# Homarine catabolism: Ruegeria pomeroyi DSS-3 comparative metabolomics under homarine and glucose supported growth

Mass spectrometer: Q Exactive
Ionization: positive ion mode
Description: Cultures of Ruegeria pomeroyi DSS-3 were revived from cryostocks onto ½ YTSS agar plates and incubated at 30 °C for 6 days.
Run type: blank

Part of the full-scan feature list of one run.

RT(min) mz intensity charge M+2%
0.14 141.102 1.1e5 - -
0.14 152.082 1.1e5 - -
0.14 98.061 1.1e5 - -
0.14 129.102 1.1e5 - -
0.14 140.118 1.1e5 - -
0.14 109.076 1.1e5 - -
0.14 113.046 1.1e5 - -
0.14 168.113 1.1e5 - -
0.14 168.069 1.0e5 - -
0.14 139.098 1.0e5 - -
0.14 169.108 1.0e5 - -
0.14 115.123 1.0e5 - -
0.14 89.072 1.0e5 - -
0.14 316.285 1.0e5 - -
0.14 156.113 1.0e5 - -
0.14 97.040 1.0e5 - -
0.14 116.082 9.9e4 - -
0.14 195.124 9.6e4 - -
0.14 127.062 9.5e4 - -
0.14 166.098 9.4e4 - -
0.14 193.109 9.3e4 - -
0.14 157.097 8.9e4 - -
0.14 141.066 8.5e4 - -
0.14 116.071 8.5e4 - -
0.14 141.077 8.4e4 - -
0.14 103.051 8.2e4 - -
0.14 163.098 8.0e4 - -
0.14 156.077 7.9e4 - -
0.14 131.082 7.8e4 - -
0.14 108.056 7.7e4 - -
0.14 86.097 7.4e4 - -
0.14 155.082 7.4e4 - -
0.14 128.071 7.4e4 - -
0.14 96.045 7.2e4 - -
0.14 110.060 7.1e4 - -
0.14 112.076 7.1e4 - -
0.14 145.097 7.0e4 - -
0.14 297.243 6.8e4 - -
0.14 144.077 6.8e4 - -
0.14 150.103 6.3e4 - -
0.14 168.077 6.3e4 - -
0.14 155.093 6.3e4 - -
0.14 360.311 6.2e4 - -
0.14 137.071 6.1e4 - -
0.14 162.076 6.0e4 - -
0.14 117.103 5.8e4 - -
0.14 125.108 5.4e4 - -
0.14 124.076 5.4e4 - -
0.14 156.102 5.3e4 - -
0.14 142.086 5.2e4 - -
0.14 332.280 5.1e4 - -
0.14 160.097 5.1e4 - -
0.14 128.107 5.1e4 - -
0.14 142.061 4.8e4 - -
0.14 236.073 4.7e4 - -
0.14 447.347 4.5e4 - -
0.14 218.139 4.5e4 - -
0.14 144.066 4.3e4 - -
0.14 260.151 4.1e4 - -
0.14 204.124 4.1e4 - -
0.14 122.060 4.0e4 - -
0.14 99.067 3.8e4 - -
0.14 330.264 3.7e4 - -
0.14 216.124 3.5e4 - -
0.14 358.295 3.3e4 - -
0.14 176.092 3.1e4 - -
0.14 153.091 2.9e4 - -
0.14 279.159 2.8e4 - -
0.14 145.061 2.7e4 - -
0.14 124.040 2.4e4 - -
0.15 88.051 1.5e5 - -
0.15 130.061 1.1e5 - -
0.15 76.076 6.1e4 - -
0.15 211.108 2.8e4 - -
0.15 245.096 2.8e4 - -
0.17 257.153 6.6e4 - -
0.17 127.073 5.1e4 - -
0.17 396.395 3.6e4 - -
0.17 312.229 3.2e4 - -
0.17 324.217 2.0e4 - -
0.18 520.356 1.4e5 - -
0.18 103.132 3.6e4 - -
0.18 358.234 3.0e4 - -
0.18 352.260 2.6e4 - -
0.18 150.027 2.1e4 - -
0.18 297.192 2.0e4 - -
0.18 106.066 1.9e4 - -
0.20 129.066 1.8e5 - -
0.20 167.154 7.3e4 - -
0.20 75.094 2.7e4 - -
0.20 270.148 2.6e4 - -
0.20 151.012 1.8e4 - -
0.22 340.268 7.9e4 - -
0.22 195.088 4.2e4 - -
0.22 329.280 2.6e4 - -
0.22 162.907 2.3e4 - -
0.22 533.350 2.2e4 - -
0.22 164.136 1.9e4 - -
0.22 162.009 1.6e4 - -
0.23 462.147 2.0e4 - -
